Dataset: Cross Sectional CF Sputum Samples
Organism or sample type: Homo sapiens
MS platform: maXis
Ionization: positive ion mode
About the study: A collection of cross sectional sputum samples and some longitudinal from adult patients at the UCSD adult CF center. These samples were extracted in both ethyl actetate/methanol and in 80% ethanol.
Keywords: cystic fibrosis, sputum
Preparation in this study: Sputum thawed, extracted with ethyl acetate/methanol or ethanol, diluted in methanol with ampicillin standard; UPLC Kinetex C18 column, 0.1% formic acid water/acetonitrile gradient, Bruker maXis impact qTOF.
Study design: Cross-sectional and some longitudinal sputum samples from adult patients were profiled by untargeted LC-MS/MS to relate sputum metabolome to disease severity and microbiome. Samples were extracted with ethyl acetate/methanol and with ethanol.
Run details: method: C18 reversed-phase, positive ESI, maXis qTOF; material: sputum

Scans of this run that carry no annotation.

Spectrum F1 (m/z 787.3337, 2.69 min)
mass=84.046, height=92
mass=96.044, height=79
mass=135.001, height=91
mass=159.028, height=87
mass=341.184, height=88
mass=394.198, height=83
mass=543.228, height=83
mass=586.317, height=129
mass=700.170, height=84
mass=787.331, height=1000

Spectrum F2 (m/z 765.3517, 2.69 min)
mass=244.128, height=77
mass=297.118, height=92
mass=298.195, height=81
mass=306.707, height=98
mass=314.147, height=166
mass=341.181, height=1000
mass=342.183, height=222
mass=343.185, height=72
mass=425.174, height=189
mass=452.205, height=76

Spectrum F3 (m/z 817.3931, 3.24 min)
mass=227.103, height=220
mass=284.124, height=128
mass=302.134, height=236
mass=385.171, height=57
mass=403.182, height=1000
mass=404.184, height=294
mass=405.187, height=68
mass=415.219, height=171
mass=516.267, height=85
mass=817.391, height=157

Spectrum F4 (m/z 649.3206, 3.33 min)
mass=173.130, height=147
mass=201.122, height=496
mass=217.119, height=1000
mass=218.122, height=169
mass=263.137, height=213
mass=284.159, height=510
mass=285.160, height=264
mass=302.168, height=312
mass=303.175, height=104
mass=357.215, height=107

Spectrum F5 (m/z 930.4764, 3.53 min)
mass=227.104, height=168
mass=397.204, height=298
mass=403.182, height=1000
mass=404.183, height=309
mass=415.217, height=421
mass=510.292, height=281
mass=528.296, height=395
mass=529.302, height=191
mass=628.328, height=161
mass=930.477, height=346

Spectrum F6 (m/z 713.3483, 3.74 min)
mass=120.079, height=200
mass=302.138, height=244
mass=415.224, height=294
mass=482.257, height=242
mass=486.252, height=226
mass=554.276, height=204
mass=598.312, height=379
mass=599.328, height=309
mass=642.314, height=240
mass=713.345, height=1000

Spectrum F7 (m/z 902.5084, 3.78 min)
mass=118.092, height=67
mass=173.128, height=59
mass=229.151, height=69
mass=578.218, height=63
mass=645.296, height=59
mass=733.254, height=59
mass=760.278, height=75
mass=776.151, height=66
mass=900.157, height=61
mass=902.510, height=1000

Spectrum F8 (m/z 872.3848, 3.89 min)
mass=229.155, height=240
mass=571.213, height=191
mass=668.611, height=178
mass=806.261, height=166
mass=843.887, height=215
mass=845.638, height=169
mass=861.388, height=196
mass=869.370, height=169
mass=870.387, height=196
mass=872.379, height=1000

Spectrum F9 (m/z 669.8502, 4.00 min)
mass=120.083, height=356
mass=166.087, height=236
mass=215.136, height=200
mass=217.134, height=265
mass=227.101, height=220
mass=263.139, height=1000
mass=264.142, height=451
mass=313.155, height=311
mass=439.252, height=200
mass=457.260, height=313

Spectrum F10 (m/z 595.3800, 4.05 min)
mass=120.082, height=364
mass=159.090, height=225
mass=169.132, height=404
mass=173.131, height=241
mass=209.128, height=184
mass=215.140, height=184
mass=229.153, height=1000
mass=268.160, height=456
mass=339.238, height=206
mass=367.228, height=215

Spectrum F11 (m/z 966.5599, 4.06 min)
mass=230.115, height=218
mass=341.220, height=268
mass=440.284, height=403
mass=527.282, height=1000
mass=528.286, height=373
mass=719.437, height=289
mass=720.438, height=239
mass=737.451, height=485
mass=738.454, height=279
mass=966.554, height=452

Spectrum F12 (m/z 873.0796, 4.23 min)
mass=125.105, height=114
mass=135.843, height=84
mass=187.109, height=1000
mass=187.165, height=84
mass=188.112, height=233
mass=215.144, height=97
mass=378.160, height=94
mass=397.245, height=149
mass=398.243, height=101
mass=737.987, height=85

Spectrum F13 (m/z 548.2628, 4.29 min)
mass=120.083, height=215
mass=215.138, height=1000
mass=216.143, height=141
mass=229.153, height=610
mass=279.176, height=223
mass=330.090, height=133
mass=375.155, height=120
mass=429.161, height=219
mass=474.185, height=423
mass=504.167, height=172

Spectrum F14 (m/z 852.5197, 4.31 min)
mass=116.070, height=181
mass=228.134, height=286
mass=298.173, height=214
mass=341.219, height=485
mass=341.254, height=201
mass=413.240, height=1000
mass=414.242, height=194
mass=440.285, height=472
mass=441.288, height=297
mass=737.443, height=222

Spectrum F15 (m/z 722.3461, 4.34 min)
mass=120.089, height=188
mass=167.975, height=163
mass=186.125, height=178
mass=295.226, height=178
mass=341.159, height=171
mass=362.212, height=171
mass=513.368, height=185
mass=526.226, height=204
mass=623.284, height=233
mass=722.346, height=1000

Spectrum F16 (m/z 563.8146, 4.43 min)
mass=86.100, height=1000
mass=120.079, height=475
mass=173.094, height=500
mass=185.095, height=420
mass=197.128, height=451
mass=201.121, height=661
mass=312.154, height=506
mass=397.244, height=549
mass=425.234, height=519
mass=490.166, height=475

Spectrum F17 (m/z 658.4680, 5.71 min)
mass=104.009, height=129
mass=110.078, height=142
mass=147.098, height=127
mass=215.066, height=136
mass=244.264, height=1000
mass=245.266, height=188
mass=286.073, height=144
mass=372.227, height=133
mass=401.742, height=146
mass=577.373, height=164

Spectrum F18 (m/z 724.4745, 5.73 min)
mass=184.069, height=101
mass=276.948, height=50
mass=280.146, height=59
mass=337.099, height=50
mass=436.675, height=55
mass=437.193, height=1000
mass=438.194, height=220
mass=439.202, height=85
mass=587.196, height=52
mass=700.865, height=53

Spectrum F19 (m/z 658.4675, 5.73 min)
mass=212.004, height=140
mass=244.262, height=1000
mass=245.267, height=171
mass=252.319, height=120
mass=279.119, height=113
mass=342.695, height=146
mass=371.923, height=128
mass=430.966, height=117
mass=499.039, height=111
mass=563.131, height=109

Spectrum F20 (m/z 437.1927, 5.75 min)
mass=160.093, height=130
mass=164.923, height=114
mass=171.122, height=139
mass=244.944, height=110
mass=260.096, height=112
mass=267.190, height=109
mass=303.122, height=192
mass=380.176, height=126
mass=380.242, height=112
mass=437.191, height=1000

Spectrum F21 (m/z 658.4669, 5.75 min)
mass=150.020, height=168
mass=164.943, height=132
mass=171.107, height=134
mass=244.264, height=1000
mass=245.266, height=159
mass=312.147, height=145
mass=352.976, height=141
mass=494.153, height=141
mass=559.289, height=168
mass=563.169, height=181

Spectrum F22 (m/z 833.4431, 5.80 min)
mass=110.073, height=91
mass=148.117, height=104
mass=333.118, height=107
mass=339.926, height=101
mass=391.230, height=118
mass=437.192, height=1000
mass=438.197, height=453
mass=439.195, height=200
mass=462.788, height=99
mass=549.781, height=99

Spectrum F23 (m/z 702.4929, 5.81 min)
mass=86.096, height=102
mass=150.978, height=55
mass=184.073, height=140
mass=187.110, height=54
mass=188.093, height=53
mass=288.289, height=1000
mass=289.291, height=228
mass=291.077, height=61
mass=375.008, height=55
mass=419.238, height=86

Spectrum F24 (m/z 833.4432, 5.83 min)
mass=117.910, height=124
mass=175.029, height=138
mass=421.229, height=140
mass=437.192, height=1000
mass=438.194, height=292
mass=438.284, height=162
mass=439.207, height=154
mass=515.045, height=132
mass=578.973, height=146
mass=647.384, height=144

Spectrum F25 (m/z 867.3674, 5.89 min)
mass=86.094, height=109
mass=203.115, height=118
mass=437.197, height=165
mass=438.202, height=136
mass=453.168, height=1000
mass=453.229, height=134
mass=453.361, height=118
mass=454.034, height=118
mass=454.168, height=498
mass=455.165, height=134

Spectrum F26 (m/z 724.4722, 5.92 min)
mass=132.100, height=143
mass=211.067, height=151
mass=211.096, height=151
mass=252.098, height=139
mass=268.247, height=145
mass=340.986, height=149
mass=437.192, height=1000
mass=437.295, height=134
mass=438.198, height=389
mass=663.388, height=145

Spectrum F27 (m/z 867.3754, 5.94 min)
mass=172.036, height=136
mass=233.028, height=131
mass=300.806, height=147
mass=305.805, height=129
mass=437.189, height=335
mass=453.167, height=1000
mass=453.215, height=158
mass=454.171, height=626
mass=455.169, height=291
mass=812.198, height=186

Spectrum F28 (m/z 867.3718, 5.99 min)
mass=129.101, height=65
mass=193.102, height=70
mass=329.071, height=85
mass=437.194, height=202
mass=438.199, height=167
mass=453.168, height=1000
mass=454.169, height=580
mass=455.176, height=125
mass=456.171, height=96
mass=489.190, height=65

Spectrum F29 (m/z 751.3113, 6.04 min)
mass=165.833, height=58
mass=337.104, height=62
mass=350.370, height=57
mass=385.273, height=86
mass=433.470, height=60
mass=437.191, height=1000
mass=437.244, height=99
mass=438.197, height=269
mass=438.260, height=62
mass=439.196, height=104

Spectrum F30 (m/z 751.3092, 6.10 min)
mass=337.104, height=108
mass=339.220, height=55
mass=370.307, height=45
mass=429.280, height=42
mass=430.488, height=48
mass=437.193, height=1000
mass=437.249, height=49
mass=438.194, height=210
mass=439.204, height=94
mass=456.307, height=42

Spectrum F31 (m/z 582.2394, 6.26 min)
mass=177.126, height=127
mass=249.118, height=125
mass=278.979, height=127
mass=310.264, height=115
mass=311.249, height=125
mass=337.303, height=138
mass=437.196, height=1000
mass=438.199, height=513
mass=525.310, height=142
mass=539.275, height=125

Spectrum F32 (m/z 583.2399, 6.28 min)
mass=124.972, height=106
mass=129.108, height=110
mass=146.980, height=96
mass=272.930, height=101
mass=318.292, height=97
mass=330.157, height=110
mass=337.110, height=97
mass=377.001, height=113
mass=437.192, height=1000
mass=438.194, height=228

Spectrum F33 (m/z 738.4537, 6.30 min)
mass=89.063, height=62
mass=184.073, height=94
mass=250.061, height=59
mass=282.995, height=76
mass=316.326, height=65
mass=324.249, height=77
mass=437.191, height=1000
mass=438.191, height=329
mass=439.204, height=110
mass=521.136, height=58

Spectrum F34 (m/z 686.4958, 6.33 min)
mass=141.102, height=121
mass=145.087, height=145
mass=264.280, height=132
mass=272.293, height=1000
mass=273.292, height=189
mass=348.045, height=149
mass=381.072, height=140
mass=437.192, height=164
mass=437.231, height=155
mass=541.322, height=136

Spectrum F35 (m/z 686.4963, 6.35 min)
mass=155.063, height=142
mass=267.151, height=118
mass=270.159, height=111
mass=272.120, height=116
mass=272.295, height=1000
mass=273.300, height=131
mass=274.309, height=109
mass=357.074, height=107
mass=437.191, height=133
mass=438.189, height=139

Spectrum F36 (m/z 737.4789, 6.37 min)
mass=184.075, height=306
mass=199.154, height=72
mass=218.143, height=64
mass=320.167, height=63
mass=323.262, height=64
mass=435.157, height=74
mass=437.192, height=1000
mass=438.196, height=424
mass=439.204, height=144
mass=489.141, height=67

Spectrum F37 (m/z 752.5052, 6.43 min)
mass=184.073, height=47
mass=337.102, height=401
mass=338.107, height=103
mass=338.302, height=335
mass=339.309, height=94
mass=382.269, height=67
mass=437.192, height=1000
mass=438.193, height=228
mass=439.202, height=105
mass=440.205, height=48

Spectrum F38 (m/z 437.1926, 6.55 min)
mass=119.083, height=107
mass=168.034, height=100
mass=195.109, height=100
mass=222.967, height=100
mass=258.112, height=96
mass=259.101, height=115
mass=278.090, height=119
mass=283.279, height=109
mass=303.123, height=318
mass=437.192, height=1000

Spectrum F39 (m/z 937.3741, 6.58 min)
mass=209.119, height=52
mass=436.945, height=52
mass=437.193, height=1000
mass=437.295, height=61
mass=438.197, height=193
mass=460.269, height=74
mass=518.319, height=128
mass=519.328, height=71
mass=653.223, height=63
mass=698.136, height=52

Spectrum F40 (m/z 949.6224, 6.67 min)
mass=104.106, height=197
mass=184.075, height=485
mass=454.285, height=120
mass=459.239, height=133
mass=496.337, height=1000
mass=497.343, height=418
mass=498.259, height=147
mass=499.350, height=79
mass=518.321, height=403
mass=519.328, height=100

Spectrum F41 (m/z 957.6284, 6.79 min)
mass=104.107, height=172
mass=184.072, height=221
mass=459.247, height=250
mass=460.246, height=84
mass=496.336, height=215
mass=497.353, height=89
mass=518.322, height=1000
mass=519.327, height=307
mass=522.353, height=463
mass=523.363, height=92

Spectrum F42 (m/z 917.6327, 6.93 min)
mass=438.300, height=138
mass=480.345, height=1000
mass=481.341, height=459
mass=482.261, height=163
mass=482.359, height=422
mass=483.361, height=132
mass=485.255, height=118
mass=504.332, height=112
mass=522.350, height=116
mass=544.334, height=124

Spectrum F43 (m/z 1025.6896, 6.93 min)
mass=104.107, height=796
mass=438.300, height=294
mass=485.269, height=238
mass=486.256, height=211
mass=503.335, height=209
mass=504.342, height=527
mass=522.338, height=235
mass=544.335, height=1000
mass=545.337, height=726
mass=546.284, height=214

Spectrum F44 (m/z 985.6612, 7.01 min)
mass=104.109, height=204
mass=123.046, height=140
mass=184.075, height=146
mass=464.311, height=218
mass=480.338, height=140
mass=508.295, height=141
mass=508.372, height=166
mass=522.354, height=1000
mass=523.359, height=530
mass=530.348, height=221

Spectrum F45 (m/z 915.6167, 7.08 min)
mass=104.109, height=263
mass=292.300, height=156
mass=310.307, height=192
mass=452.310, height=886
mass=453.316, height=301
mass=454.335, height=258
mass=464.315, height=1000
mass=465.325, height=256
mass=570.356, height=232
mass=576.317, height=218

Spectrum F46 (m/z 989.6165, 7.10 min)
mass=310.302, height=124
mass=341.304, height=104
mass=365.135, height=87
mass=366.136, height=83
mass=464.312, height=1000
mass=465.316, height=239
mass=506.354, height=123
mass=528.343, height=165
mass=625.852, height=83
mass=645.299, height=98

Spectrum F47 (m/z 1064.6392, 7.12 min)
mass=155.021, height=73
mass=198.057, height=132
mass=204.088, height=105
mass=366.131, height=73
mass=464.313, height=1000
mass=464.425, height=77
mass=465.316, height=350
mass=466.322, height=231
mass=508.378, height=74
mass=530.353, height=141

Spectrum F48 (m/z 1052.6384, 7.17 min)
mass=300.313, height=87
mass=341.306, height=372
mass=342.303, height=100
mass=366.139, height=178
mass=445.870, height=82
mass=452.312, height=1000
mass=452.376, height=116
mass=453.318, height=467
mass=512.310, height=89
mass=526.315, height=100

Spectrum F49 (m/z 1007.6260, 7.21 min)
mass=131.076, height=51
mass=341.306, height=1000
mass=342.308, height=214
mass=464.318, height=73
mass=482.323, height=661
mass=483.326, height=141
mass=525.383, height=56
mass=527.307, height=48
mass=548.300, height=60
mass=666.526, height=57

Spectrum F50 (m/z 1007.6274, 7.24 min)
mass=341.303, height=1000
mass=342.309, height=228
mass=421.269, height=71
mass=464.309, height=62
mass=482.323, height=571
mass=483.323, height=110
mass=484.329, height=61
mass=526.312, height=106
mass=527.319, height=57
mass=683.683, height=52

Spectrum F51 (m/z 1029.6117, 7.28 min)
mass=184.077, height=120
mass=482.329, height=207
mass=504.304, height=1000
mass=505.311, height=289
mass=506.314, height=167
mass=546.349, height=604
mass=547.353, height=208
mass=548.296, height=927
mass=549.294, height=231
mass=570.280, height=180

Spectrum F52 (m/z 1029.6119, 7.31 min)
mass=207.993, height=87
mass=461.263, height=124
mass=482.326, height=135
mass=504.305, height=979
mass=505.311, height=199
mass=546.352, height=192
mass=547.355, height=92
mass=548.294, height=1000
mass=549.301, height=322
mass=550.296, height=80

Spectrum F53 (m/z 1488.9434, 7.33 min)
mass=482.323, height=1000
mass=482.383, height=89
mass=482.391, height=129
mass=483.326, height=318
mass=484.327, height=128
mass=524.370, height=159
mass=963.633, height=332
mass=964.647, height=137
mass=1007.620, height=231
mass=1009.619, height=117

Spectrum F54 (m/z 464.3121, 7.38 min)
mass=127.036, height=800
mass=144.035, height=741
mass=155.069, height=741
mass=181.969, height=894
mass=232.127, height=682
mass=292.293, height=859
mass=294.317, height=1000
mass=310.313, height=682
mass=337.161, height=658
mass=461.332, height=776

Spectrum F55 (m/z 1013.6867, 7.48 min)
mass=104.108, height=172
mass=466.325, height=103
mass=487.280, height=175
mass=488.312, height=97
mass=546.350, height=1000
mass=547.359, height=367
mass=548.292, height=434
mass=549.293, height=116
mass=550.320, height=86
mass=550.385, height=129

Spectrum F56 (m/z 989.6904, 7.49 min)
mass=104.108, height=59
mass=184.074, height=67
mass=312.325, height=57
mass=466.329, height=457
mass=467.329, height=74
mass=468.339, height=88
mass=524.370, height=1000
mass=525.371, height=441
mass=526.314, height=94
mass=526.380, height=81

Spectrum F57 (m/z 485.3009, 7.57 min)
mass=176.991, height=152
mass=195.004, height=52
mass=341.303, height=41
mass=427.259, height=107
mass=445.268, height=1000
mass=446.270, height=72

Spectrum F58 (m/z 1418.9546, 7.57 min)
mass=466.323, height=273
mass=467.324, height=145
mass=488.140, height=92
mass=488.312, height=1000
mass=489.307, height=361
mass=490.318, height=113
mass=492.350, height=94
mass=572.380, height=97
mass=953.637, height=114
mass=954.653, height=92

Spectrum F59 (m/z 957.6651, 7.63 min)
mass=466.330, height=810
mass=466.387, height=119
mass=467.329, height=202
mass=468.344, height=195
mass=468.400, height=112
mass=488.311, height=329
mass=489.315, height=190
mass=492.345, height=1000
mass=493.348, height=271
mass=494.355, height=441

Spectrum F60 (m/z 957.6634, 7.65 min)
mass=466.328, height=767
mass=467.335, height=294
mass=489.314, height=133
mass=490.325, height=165
mass=492.345, height=1000
mass=493.347, height=681
mass=494.349, height=144
mass=532.373, height=126
mass=536.328, height=210
mass=540.349, height=128

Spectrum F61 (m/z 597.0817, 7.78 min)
mass=86.098, height=162
mass=104.108, height=132
mass=127.150, height=130
mass=141.050, height=140
mass=184.069, height=125
mass=218.035, height=153
mass=341.303, height=215
mass=405.039, height=136
mass=537.307, height=379
mass=597.080, height=1000

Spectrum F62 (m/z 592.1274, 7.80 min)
mass=215.024, height=66
mass=310.986, height=64
mass=325.055, height=98
mass=419.099, height=89
mass=481.068, height=84
mass=536.317, height=65
mass=574.477, height=67
mass=575.100, height=1000
mass=576.099, height=214
mass=577.106, height=142

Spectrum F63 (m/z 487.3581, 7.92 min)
mass=133.098, height=132
mass=135.001, height=158
mass=176.984, height=138
mass=207.063, height=127
mass=210.943, height=140
mass=319.815, height=129
mass=372.142, height=129
mass=374.154, height=160
mass=390.997, height=158
mass=487.363, height=1000

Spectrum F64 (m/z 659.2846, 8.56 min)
mass=87.041, height=93
mass=146.982, height=98
mass=267.125, height=131
mass=292.099, height=87
mass=375.235, height=94
mass=439.705, height=106
mass=527.180, height=102
mass=583.241, height=103
mass=639.301, height=107
mass=659.289, height=1000

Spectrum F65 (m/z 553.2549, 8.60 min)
mass=104.104, height=108
mass=119.088, height=95
mass=133.971, height=102
mass=142.024, height=99
mass=148.006, height=101
mass=369.339, height=90
mass=421.204, height=95
mass=422.209, height=113
mass=480.937, height=101
mass=553.257, height=1000

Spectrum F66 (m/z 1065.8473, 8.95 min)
mass=184.074, height=516
mass=288.198, height=135
mass=304.285, height=124
mass=703.576, height=1000
mass=704.575, height=434
mass=704.665, height=106
mass=725.559, height=822
mass=726.559, height=369
mass=726.638, height=134
mass=727.557, height=326

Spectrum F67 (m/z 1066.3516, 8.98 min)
mass=184.072, height=516
mass=542.475, height=121
mass=559.101, height=117
mass=703.571, height=1000
mass=703.716, height=108
mass=704.576, height=501
mass=725.556, height=321
mass=726.557, height=310
mass=727.571, height=150
mass=1029.813, height=108

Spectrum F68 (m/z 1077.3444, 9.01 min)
mass=576.556, height=62
mass=628.441, height=46
mass=703.579, height=57
mass=704.580, height=61
mass=725.555, height=1000
mass=726.558, height=384
mass=727.567, height=109
mass=740.551, height=51
mass=780.565, height=71
mass=782.556, height=67

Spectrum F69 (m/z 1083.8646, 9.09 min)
mass=184.074, height=167
mass=666.483, height=72
mass=667.487, height=65
mass=703.578, height=86
mass=704.592, height=44
mass=715.509, height=45
mass=725.556, height=1000
mass=726.559, height=435
mass=727.559, height=245
mass=728.572, height=60

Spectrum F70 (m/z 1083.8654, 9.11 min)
mass=184.073, height=68
mass=666.482, height=135
mass=667.488, height=51
mass=703.581, height=43
mass=725.557, height=1000
mass=725.639, height=68
mass=726.560, height=453
mass=726.640, height=42
mass=727.557, height=60
mass=792.572, height=40

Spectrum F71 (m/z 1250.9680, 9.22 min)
mass=86.100, height=119
mass=184.074, height=617
mass=637.705, height=115
mass=703.576, height=1000
mass=704.578, height=540
mass=723.924, height=126
mass=725.552, height=395
mass=748.508, height=115
mass=779.640, height=126
mass=794.682, height=107

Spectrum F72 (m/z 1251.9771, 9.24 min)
mass=104.106, height=157
mass=115.963, height=185
mass=184.073, height=620
mass=366.150, height=244
mass=703.573, height=1000
mass=704.574, height=758
mass=704.661, height=188
mass=705.582, height=270
mass=725.560, height=455
mass=726.551, height=228

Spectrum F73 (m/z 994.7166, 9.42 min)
mass=376.396, height=89
mass=542.480, height=106
mass=543.498, height=98
mass=548.371, height=91
mass=656.627, height=168
mass=669.672, height=86
mass=674.645, height=91
mass=725.559, height=242
mass=726.559, height=108
mass=994.714, height=1000

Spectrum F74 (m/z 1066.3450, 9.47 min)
mass=174.864, height=136
mass=184.074, height=335
mass=303.273, height=125
mass=703.568, height=1000
mass=704.573, height=625
mass=705.580, height=125
mass=725.550, height=414
mass=726.560, height=412
mass=727.576, height=125
mass=994.712, height=148

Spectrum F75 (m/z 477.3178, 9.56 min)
mass=109.100, height=82
mass=116.995, height=68
mass=153.056, height=222
mass=155.062, height=75
mass=156.863, height=71
mass=173.068, height=72
mass=311.291, height=67
mass=365.194, height=437
mass=366.190, height=132
mass=477.317, height=1000

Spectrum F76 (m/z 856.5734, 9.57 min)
mass=86.098, height=113
mass=175.130, height=117
mass=184.073, height=489
mass=313.269, height=146
mass=666.489, height=127
mass=675.528, height=115
mass=725.555, height=148
mass=726.542, height=160
mass=726.579, height=130
mass=856.576, height=1000

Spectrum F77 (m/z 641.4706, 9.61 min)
mass=216.136, height=197
mass=223.097, height=179
mass=234.149, height=177
mass=235.134, height=181
mass=260.133, height=224
mass=280.154, height=1000
mass=298.161, height=780
mass=299.169, height=237
mass=477.315, height=177
mass=639.431, height=204

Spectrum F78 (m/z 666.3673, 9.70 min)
mass=223.048, height=133
mass=271.206, height=108
mass=279.113, height=100
mass=335.173, height=119
mass=453.121, height=119
mass=509.185, height=409
mass=566.256, height=139
mass=621.311, height=1000
mass=622.310, height=207
mass=623.328, height=183

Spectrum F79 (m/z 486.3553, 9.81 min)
mass=149.060, height=98
mass=167.071, height=143
mass=168.071, height=145
mass=262.104, height=99
mass=263.117, height=103
mass=361.197, height=180
mass=363.201, height=93
mass=374.230, height=484
mass=375.234, height=128
mass=486.353, height=1000

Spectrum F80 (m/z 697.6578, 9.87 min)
mass=184.073, height=132
mass=360.324, height=1000
mass=361.326, height=232

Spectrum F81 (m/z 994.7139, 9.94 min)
mass=185.897, height=105
mass=656.646, height=101
mass=667.610, height=113
mass=768.489, height=125
mass=792.576, height=105
mass=795.472, height=107
mass=854.489, height=105
mass=870.567, height=121
mass=949.355, height=103
mass=994.721, height=1000

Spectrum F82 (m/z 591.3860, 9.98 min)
mass=104.109, height=263
mass=166.094, height=139
mass=184.069, height=232
mass=211.093, height=201
mass=213.078, height=224
mass=285.132, height=141
mass=479.265, height=275
mass=531.369, height=137
mass=588.554, height=228
mass=591.384, height=1000

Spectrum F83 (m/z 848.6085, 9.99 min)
mass=184.072, height=342
mass=250.251, height=784
mass=264.271, height=166
mass=488.487, height=240
mass=506.492, height=1000
mass=507.493, height=407
mass=726.538, height=187
mass=807.989, height=162
mass=845.611, height=267
mass=846.617, height=196

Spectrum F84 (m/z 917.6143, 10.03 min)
mass=415.177, height=1000
mass=471.237, height=733
mass=527.300, height=773
mass=528.305, height=453
mass=581.235, height=328
mass=619.291, height=255
mass=637.298, height=368
mass=675.352, height=261
mass=693.362, height=421
mass=694.369, height=254

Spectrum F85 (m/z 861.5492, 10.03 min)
mass=415.173, height=475
mass=471.239, height=1000
mass=472.241, height=383
mass=527.299, height=894
mass=528.305, height=385
mass=564.233, height=297
mass=581.242, height=428
mass=583.360, height=456
mass=637.299, height=407
mass=675.344, height=291

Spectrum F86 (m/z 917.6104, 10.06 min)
mass=415.176, height=864
mass=471.239, height=674
mass=527.298, height=1000
mass=528.300, height=489
mass=563.231, height=466
mass=581.235, height=918
mass=584.374, height=403
mass=637.291, height=633
mass=731.425, height=583
mass=750.429, height=403

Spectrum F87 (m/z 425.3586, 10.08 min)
mass=111.079, height=118
mass=152.993, height=105
mass=161.023, height=111
mass=215.179, height=126
mass=228.267, height=113
mass=266.284, height=113
mass=284.166, height=122
mass=305.166, height=142
mass=423.255, height=118
mass=425.360, height=1000

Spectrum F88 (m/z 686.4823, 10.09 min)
mass=205.085, height=194
mass=223.097, height=145
mass=233.080, height=236
mass=251.090, height=1000
mass=252.093, height=109
mass=269.103, height=302
mass=270.101, height=119
mass=308.150, height=123
mass=325.165, height=404
mass=631.416, height=87

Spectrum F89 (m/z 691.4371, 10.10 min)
mass=233.078, height=123
mass=251.090, height=446
mass=252.093, height=342
mass=269.103, height=138
mass=307.155, height=125
mass=519.295, height=135
mass=631.424, height=173
mass=688.477, height=193
mass=689.470, height=166
mass=691.437, height=1000

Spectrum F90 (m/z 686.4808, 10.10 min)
mass=205.085, height=246
mass=207.098, height=141
mass=223.098, height=182
mass=251.090, height=1000
mass=252.091, height=165
mass=269.100, height=959
mass=270.105, height=277
mass=308.147, height=216
mass=325.164, height=416
mass=326.171, height=115

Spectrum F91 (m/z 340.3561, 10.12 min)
mass=81.070, height=156
mass=88.087, height=162
mass=107.064, height=136
mass=110.101, height=180
mass=149.133, height=147
mass=193.085, height=134
mass=218.164, height=123
mass=228.126, height=134
mass=337.136, height=118
mass=340.356, height=1000

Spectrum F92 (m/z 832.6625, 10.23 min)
mass=117.055, height=131
mass=158.095, height=151
mass=184.073, height=222
mass=203.175, height=143
mass=208.120, height=139
mass=241.148, height=131
mass=428.165, height=139
mass=474.365, height=131
mass=773.523, height=125
mass=832.660, height=1000

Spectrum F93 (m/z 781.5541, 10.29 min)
mass=146.983, height=254
mass=184.072, height=1000
mass=318.167, height=146
mass=329.154, height=167
mass=346.164, height=640
mass=364.174, height=256
mass=365.172, height=156
mass=402.228, height=155
mass=420.239, height=373
mass=597.481, height=135

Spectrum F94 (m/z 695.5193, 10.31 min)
mass=246.145, height=121
mass=274.145, height=122
mass=302.138, height=208
mass=303.134, height=110
mass=320.149, height=1000
mass=321.152, height=222
mass=338.161, height=80
mass=339.165, height=86
mass=394.222, height=197
mass=693.567, height=85

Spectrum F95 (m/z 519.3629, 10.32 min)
mass=123.097, height=124
mass=129.088, height=131
mass=189.158, height=124
mass=251.049, height=140
mass=264.269, height=146
mass=355.273, height=118
mass=407.243, height=407
mass=408.239, height=202
mass=434.701, height=135
mass=519.365, height=1000

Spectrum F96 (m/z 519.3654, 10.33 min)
mass=109.067, height=32
mass=176.073, height=31
mass=183.054, height=34
mass=199.061, height=32
mass=295.113, height=59
mass=407.239, height=238
mass=408.238, height=107
mass=409.111, height=32
mass=516.468, height=35
mass=519.364, height=1000

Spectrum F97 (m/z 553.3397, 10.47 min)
mass=364.179, height=131
mass=441.219, height=175
mass=442.212, height=119
mass=482.237, height=126
mass=497.278, height=1000
mass=498.285, height=302
mass=499.304, height=146
mass=515.276, height=126
mass=550.628, height=177
mass=551.625, height=284

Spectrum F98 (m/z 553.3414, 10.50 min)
mass=101.962, height=195
mass=161.119, height=174
mass=270.278, height=230
mass=286.262, height=165
mass=366.378, height=176
mass=441.222, height=339
mass=497.280, height=1000
mass=498.279, height=589
mass=550.627, height=473
mass=551.612, height=169

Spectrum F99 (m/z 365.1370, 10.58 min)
mass=116.108, height=844
mass=162.051, height=909
mass=197.100, height=584
mass=243.106, height=1000
mass=245.225, height=675
mass=266.135, height=896
mass=281.122, height=714
mass=282.320, height=584
mass=286.110, height=597
mass=305.166, height=636

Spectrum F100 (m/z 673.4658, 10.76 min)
mass=175.133, height=105
mass=205.103, height=108
mass=221.229, height=106
mass=255.256, height=105
mass=364.263, height=139
mass=389.231, height=113
mass=449.208, height=142
mass=451.683, height=108
mass=561.338, height=189
mass=673.463, height=1000

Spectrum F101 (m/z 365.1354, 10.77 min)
mass=85.101, height=818
mass=109.065, height=697
mass=125.095, height=818
mass=159.124, height=788
mass=164.039, height=939
mass=173.108, height=742
mass=217.191, height=803
mass=226.966, height=682
mass=262.059, height=924
mass=365.138, height=1000

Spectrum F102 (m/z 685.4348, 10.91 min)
mass=264.267, height=86
mass=295.119, height=77
mass=299.064, height=85
mass=309.128, height=85
mass=355.067, height=94
mass=542.123, height=96
mass=559.812, height=98
mass=607.388, height=80
mass=633.275, height=81
mass=685.437, height=1000

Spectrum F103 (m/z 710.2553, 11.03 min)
mass=207.100, height=124
mass=663.451, height=124
mass=667.237, height=1000
mass=668.241, height=288
mass=669.235, height=506
mass=670.229, height=267
mass=671.242, height=93
mass=686.251, height=95
mass=708.263, height=263
mass=710.264, height=169

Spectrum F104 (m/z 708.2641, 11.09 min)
mass=184.075, height=305
mass=185.079, height=106
mass=333.070, height=106
mass=651.206, height=200
mass=667.237, height=1000
mass=668.241, height=478
mass=669.235, height=522
mass=670.245, height=227
mass=685.258, height=197
mass=687.244, height=108

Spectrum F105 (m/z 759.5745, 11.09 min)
mass=184.073, height=1000
mass=186.074, height=53
mass=206.115, height=49
mass=207.067, height=50
mass=253.073, height=109
mass=498.916, height=49
mass=647.457, height=109
mass=648.454, height=70
mass=649.461, height=74
mass=759.574, height=786

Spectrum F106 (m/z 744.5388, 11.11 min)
mass=164.007, height=121
mass=184.074, height=235
mass=233.082, height=330
mass=251.089, height=538
mass=252.096, height=121
mass=269.101, height=1000
mass=270.105, height=140
mass=684.517, height=121
mass=687.478, height=115
mass=744.533, height=521

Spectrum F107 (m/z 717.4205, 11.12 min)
mass=119.087, height=141
mass=184.072, height=468
mass=221.146, height=145
mass=233.034, height=188
mass=256.037, height=158
mass=363.173, height=141
mass=438.193, height=165
mass=497.219, height=177
mass=497.276, height=1000
mass=532.276, height=160

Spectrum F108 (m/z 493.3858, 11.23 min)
mass=132.990, height=362
mass=187.043, height=324
mass=195.121, height=314
mass=195.171, height=329
mass=269.133, height=444
mass=297.266, height=309
mass=351.156, height=367
mass=381.265, height=966
mass=382.260, height=526
mass=493.383, height=1000

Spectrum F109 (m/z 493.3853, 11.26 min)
mass=90.976, height=322
mass=121.107, height=275
mass=149.021, height=331
mass=184.885, height=309
mass=254.256, height=313
mass=265.268, height=429
mass=270.311, height=275
mass=357.318, height=275
mass=381.257, height=1000
mass=493.392, height=343

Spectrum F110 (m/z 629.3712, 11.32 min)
mass=117.087, height=112
mass=122.107, height=118
mass=133.100, height=111
mass=163.998, height=120
mass=231.129, height=111
mass=361.029, height=118
mass=553.346, height=175
mass=579.209, height=125
mass=598.689, height=125
mass=629.374, height=1000

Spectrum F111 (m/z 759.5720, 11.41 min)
mass=184.073, height=539
mass=185.082, height=102
mass=253.074, height=144
mass=644.404, height=137
mass=647.449, height=214
mass=696.515, height=84
mass=697.517, height=115
mass=756.535, height=562
mass=757.542, height=382
mass=759.571, height=1000

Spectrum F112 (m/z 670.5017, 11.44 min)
mass=161.149, height=168
mass=241.105, height=128
mass=334.122, height=126
mass=337.244, height=155
mass=398.112, height=128
mass=446.259, height=146
mass=558.373, height=226
mass=602.520, height=126
mass=642.709, height=139
mass=670.501, height=1000

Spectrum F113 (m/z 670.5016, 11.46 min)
mass=176.136, height=83
mass=204.138, height=81
mass=240.152, height=76
mass=281.172, height=85
mass=334.124, height=98
mass=446.245, height=139
mass=558.382, height=172
mass=559.375, height=95
mass=560.378, height=125
mass=670.500, height=1000

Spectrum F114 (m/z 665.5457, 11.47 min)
mass=174.125, height=158
mass=202.124, height=166
mass=203.129, height=148
mass=204.137, height=637
mass=276.123, height=1000
mass=277.129, height=221
mass=294.134, height=369
mass=530.440, height=146
mass=551.326, height=209
mass=663.470, height=243

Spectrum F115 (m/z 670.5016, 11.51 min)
mass=117.061, height=36
mass=187.108, height=42
mass=222.196, height=36
mass=240.057, height=36
mass=295.141, height=58
mass=310.202, height=34
mass=446.249, height=176
mass=558.374, height=249
mass=559.378, height=72
mass=670.500, height=1000

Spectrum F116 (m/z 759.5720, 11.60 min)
mass=91.061, height=109
mass=153.059, height=105
mass=181.083, height=106
mass=184.075, height=826
mass=215.145, height=114
mass=223.096, height=105
mass=355.064, height=138
mass=617.503, height=162
mass=757.568, height=185
mass=759.574, height=1000

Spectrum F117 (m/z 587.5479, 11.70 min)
mass=89.061, height=135
mass=110.076, height=158
mass=158.020, height=156
mass=167.072, height=122
mass=265.181, height=128
mass=295.193, height=145
mass=357.965, height=135
mass=420.284, height=137
mass=459.328, height=143
mass=587.548, height=1000

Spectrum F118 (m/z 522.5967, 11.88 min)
mass=134.999, height=169
mass=238.255, height=83
mass=250.255, height=169
mass=268.269, height=91
mass=398.212, height=88
mass=403.054, height=105
mass=423.231, height=92
mass=480.516, height=153
mass=481.513, height=123
mass=522.602, height=1000
